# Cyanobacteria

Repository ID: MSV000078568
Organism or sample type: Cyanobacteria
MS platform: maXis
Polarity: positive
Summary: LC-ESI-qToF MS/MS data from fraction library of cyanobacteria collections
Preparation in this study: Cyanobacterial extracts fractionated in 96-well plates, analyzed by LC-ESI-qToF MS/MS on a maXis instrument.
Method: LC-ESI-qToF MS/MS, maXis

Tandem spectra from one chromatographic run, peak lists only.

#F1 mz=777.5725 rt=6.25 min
127.0359: 45.73
174.0254: 32.97
186.0453: 25.00
276.0568: 25.00
337.1110: 27.65
351.2098: 30.30
495.2926: 63.29
497.3102: 57.44
498.3128: 100.00
521.3083: 63.81
522.3140: 34.04
523.3217: 31.37
773.4846: 54.24
774.4967: 59.57

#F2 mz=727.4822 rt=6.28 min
147.0777: 63.56
227.1303: 54.17
245.1362: 92.70
257.1416: 62.51
288.9541: 53.13
456.1196: 53.13
511.2466: 57.30
550.3456: 52.09
641.3431: 100.00
646.2576: 53.13
647.1787: 59.39
660.3571: 60.43
723.5032: 71.84
724.5073: 59.39

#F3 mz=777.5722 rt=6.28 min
135.0981: 25.00
262.1441: 28.26
313.2729: 36.96
331.2212: 26.63
337.2754: 30.45
495.2994: 25.00
496.2888: 35.32
497.3065: 100.00
498.3051: 62.48
521.3102: 53.82
522.3079: 33.15
523.3335: 45.13
737.5338: 35.32
767.9228: 26.63

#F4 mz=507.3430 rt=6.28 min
131.0007: 73.45
155.0687: 73.45
205.1611: 78.11
208.1306: 71.87
210.1221: 100.00
219.0393: 73.45
237.0863: 95.29
251.2464: 85.93
314.2807: 70.28
329.1996: 79.69
349.3029: 84.35
431.0875: 68.75
463.7737: 81.23
505.2940: 92.17

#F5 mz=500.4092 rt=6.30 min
99.0616: 7.43
135.1222: 9.47
151.0771: 7.43
163.1456: 12.39
203.9626: 7.58
236.1468: 100.00
237.1518: 8.75
238.1628: 10.64
339.2851: 9.62
451.0811: 7.29
460.7994: 7.14
465.3018: 7.58
482.3812: 21.43
483.3429: 7.29

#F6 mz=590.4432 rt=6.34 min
151.1431: 48.05
162.0367: 30.95
177.1169: 32.06
247.2030: 37.57
291.2293: 41.44
311.2537: 65.75
313.2728: 100.00
337.2729: 86.19
339.2843: 36.46
509.2665: 33.72
573.4072: 61.90
574.4017: 48.63
575.4998: 88.98
576.5016: 43.10

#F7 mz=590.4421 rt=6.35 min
147.0777: 24.58
149.0950: 33.05
159.1165: 33.90
247.2055: 31.78
263.2278: 28.39
306.1858: 25.85
311.2552: 42.80
313.2719: 100.00
337.2703: 72.03
533.8137: 29.24
573.3934: 73.73
574.4088: 26.69
575.4965: 69.04
576.5135: 41.95

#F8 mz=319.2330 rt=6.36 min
162.9704: 51.93
180.9797: 39.53
198.9968: 39.53
229.1077: 37.21
239.0871: 41.85
240.9843: 39.53
262.1795: 51.16
267.1621: 36.44
279.1475: 100.00
280.1521: 42.63
291.0824: 34.12
293.1061: 36.44
303.2238: 60.44
317.1116: 48.07

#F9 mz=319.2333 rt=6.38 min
111.0173: 25.09
112.9907: 18.52
156.0338: 24.27
158.9660: 20.56
187.2007: 21.40
206.0542: 21.40
267.2077: 20.56
269.1409: 18.52
270.1370: 18.92
274.1554: 23.04
279.0872: 23.86
279.1518: 100.00
279.7026: 22.21
317.2036: 35.79

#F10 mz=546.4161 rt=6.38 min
133.0852: 10.66
167.1018: 10.66
177.1220: 11.38
221.1473: 10.42
339.2839: 11.85
400.1645: 11.61
416.1172: 15.41
460.7699: 13.75
465.3221: 11.85
497.1260: 11.85
529.3685: 26.07
530.3733: 20.85
543.3425: 100.00
544.3397: 25.37

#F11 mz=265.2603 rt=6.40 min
93.0070: 33.74
95.0874: 31.37
109.1009: 29.60
111.1158: 34.33
121.0994: 42.60
123.1199: 47.35
149.1353: 34.33
155.1427: 28.41
163.0593: 34.91
170.1616: 27.82
199.0248: 27.82
215.1774: 28.99
247.2399: 100.00
248.2572: 47.35

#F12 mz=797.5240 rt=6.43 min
247.2404: 6.60
270.1532: 5.27
279.1496: 11.04
307.1929: 4.68
313.2649: 8.20
339.2867: 8.03
447.3062: 4.77
457.2941: 11.12
457.8020: 10.96
538.3235: 100.00
538.8276: 41.65
539.3283: 19.40
539.8287: 7.69
541.3302: 4.85

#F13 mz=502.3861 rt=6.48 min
133.0856: 34.20
133.1299: 40.80
140.8247: 33.54
155.0709: 35.52
203.0146: 34.86
221.1503: 35.52
279.1538: 33.54
296.0916: 34.20
359.2071: 50.63
360.2048: 44.07
371.0708: 34.20
381.1750: 32.89
485.3428: 100.00
486.3546: 59.23

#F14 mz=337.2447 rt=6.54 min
207.0983: 100.00
208.1022: 10.42
209.1036: 4.14
296.2594: 4.42
319.2209: 3.83
335.1871: 6.01

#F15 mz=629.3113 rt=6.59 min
69.0306: 62.14
86.0636: 70.26
164.9814: 62.14
165.1245: 70.26
186.0972: 60.81
210.9656: 60.81
249.1252: 66.20
261.1787: 64.87
335.1849: 100.00
345.0207: 63.51
375.0844: 66.20
378.2941: 72.95
453.4057: 75.68
454.3597: 71.62

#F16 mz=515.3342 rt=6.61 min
247.2426: 100.00
251.2467: 33.55
265.2503: 33.55
268.8502: 33.55
307.2981: 32.25
339.2924: 39.35
341.3066: 40.00
357.2980: 56.79
395.2043: 32.25
397.2484: 30.31
423.4940: 31.61
435.1095: 33.55
480.2774: 32.90
481.4382: 29.69

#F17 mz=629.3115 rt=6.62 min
145.1055: 68.56
164.1286: 78.57
175.1011: 72.85
202.7994: 74.27
247.2408: 71.43
270.9869: 75.69
273.1517: 75.69
419.2333: 71.43
471.3350: 100.00
492.8849: 78.57
527.7805: 72.85
580.2911: 78.57
618.8017: 71.43
627.3808: 79.98

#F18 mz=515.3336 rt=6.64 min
154.0292: 67.10
197.0814: 67.10
248.0833: 69.84
265.2483: 84.90
265.9019: 78.05
279.1175: 76.68
339.2780: 100.00
350.1146: 69.84
357.3043: 67.10
399.6676: 82.16
426.2383: 67.10
454.0796: 83.57
458.2578: 71.21
512.3367: 78.05

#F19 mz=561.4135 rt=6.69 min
158.9962: 67.16
160.9722: 89.03
177.1134: 74.02
233.1560: 65.75
234.1173: 71.26
288.8697: 67.16
288.9186: 87.68
293.2018: 68.51
335.1846: 64.40
363.1209: 61.67
386.6537: 61.67
397.2520: 64.40
399.3592: 100.00
519.9729: 76.72

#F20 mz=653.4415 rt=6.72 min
169.1044: 57.14
204.0569: 59.50
246.2218: 63.09
320.9439: 59.50
346.7491: 57.14
515.3142: 85.72
545.3111: 66.68
621.0563: 57.14
631.4451: 58.32
649.4280: 64.28
649.5663: 69.05
650.4373: 100.00
651.4297: 63.09
651.9118: 73.82

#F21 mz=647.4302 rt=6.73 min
165.1628: 45.80
181.1218: 62.63
199.1570: 46.75
313.1316: 100.00
379.2156: 49.55
409.8006: 57.94
467.3490: 57.94
487.3071: 45.80
519.3787: 44.86
523.3548: 47.66
530.3300: 44.86
577.3080: 44.86
607.4380: 48.60
645.2922: 46.75

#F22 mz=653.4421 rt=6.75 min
188.0978: 81.40
230.1060: 58.15
239.0917: 58.15
241.1438: 58.15
253.0669: 59.32
277.2155: 55.81
326.1809: 100.00
385.1838: 54.64
386.1726: 59.32
515.3138: 54.64
559.2006: 56.98
616.4098: 65.13
650.4403: 93.06
651.4265: 79.10

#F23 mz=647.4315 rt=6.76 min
137.0971: 61.55
226.9551: 100.00
255.0811: 79.50
291.2422: 76.96
341.1535: 65.40
356.1504: 66.68
467.3416: 80.81
471.3779: 62.83
487.7069: 65.40
515.3219: 85.90
597.5559: 64.13
626.2643: 62.83
627.0166: 65.40
645.8956: 69.26

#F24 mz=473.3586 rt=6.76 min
109.1049: 100.00
121.1001: 81.06
181.1245: 70.72
193.1202: 74.14
297.0960: 74.14
302.1737: 84.49
313.2713: 75.89
318.3321: 81.06
321.2147: 87.98
344.9205: 100.00
369.1413: 86.23
386.2156: 82.81
399.1702: 98.32
470.7861: 94.83

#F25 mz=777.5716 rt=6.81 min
240.2465: 19.75
243.0799: 23.94
309.0730: 17.80
311.2543: 26.86
338.2928: 18.77
495.2957: 40.46
497.3072: 100.00
498.3057: 43.69
521.3085: 59.54
522.3131: 46.29
523.3233: 31.40
733.3846: 16.83
735.2991: 20.40
775.5362: 19.41

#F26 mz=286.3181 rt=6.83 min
109.0988: 28.35
116.1027: 23.72
123.1146: 24.23
197.1542: 25.78
206.0832: 25.26
209.1140: 24.23
220.9332: 45.89
228.9816: 24.23
250.1880: 25.26
266.1438: 100.00
268.2947: 45.89
275.1553: 24.74
284.2932: 77.35
284.3343: 80.44

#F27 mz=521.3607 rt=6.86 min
161.1339: 59.73
193.1176: 59.73
200.0315: 62.34
226.0817: 63.65
271.0868: 63.65
307.1272: 62.34
357.3021: 100.00
381.1948: 58.47
397.7562: 71.44
485.7837: 71.44
489.4976: 59.73
498.4899: 66.26
519.3290: 71.44
519.8281: 93.51

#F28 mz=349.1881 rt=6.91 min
117.0287: 23.79
151.0749: 27.05
220.1415: 75.69
261.0146: 25.41
261.1472: 88.71
270.3125: 100.00
271.3153: 63.79
272.3235: 30.82
273.1517: 25.95
289.2184: 25.95
301.1784: 50.82
301.2109: 29.74
306.2483: 50.82
329.1639: 24.33

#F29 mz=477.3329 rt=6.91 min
149.0515: 93.96
173.1289: 74.23
232.9344: 66.67
237.1846: 72.75
245.1175: 71.22
397.7637: 100.00
400.1770: 71.22
415.1886: 68.20
419.2821: 65.14
439.3415: 71.22
441.2625: 66.67
460.3477: 69.69
461.9118: 71.22
475.2445: 69.69

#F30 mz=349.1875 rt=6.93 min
105.0663: 29.03
125.0164: 32.26
161.0935: 32.90
162.9757: 34.20
165.0707: 33.54
235.1255: 34.20
261.1423: 29.03
262.1411: 29.03
270.2714: 29.03
270.3124: 100.00
271.3072: 29.67
272.2858: 33.54
346.2044: 32.26
347.2191: 37.42
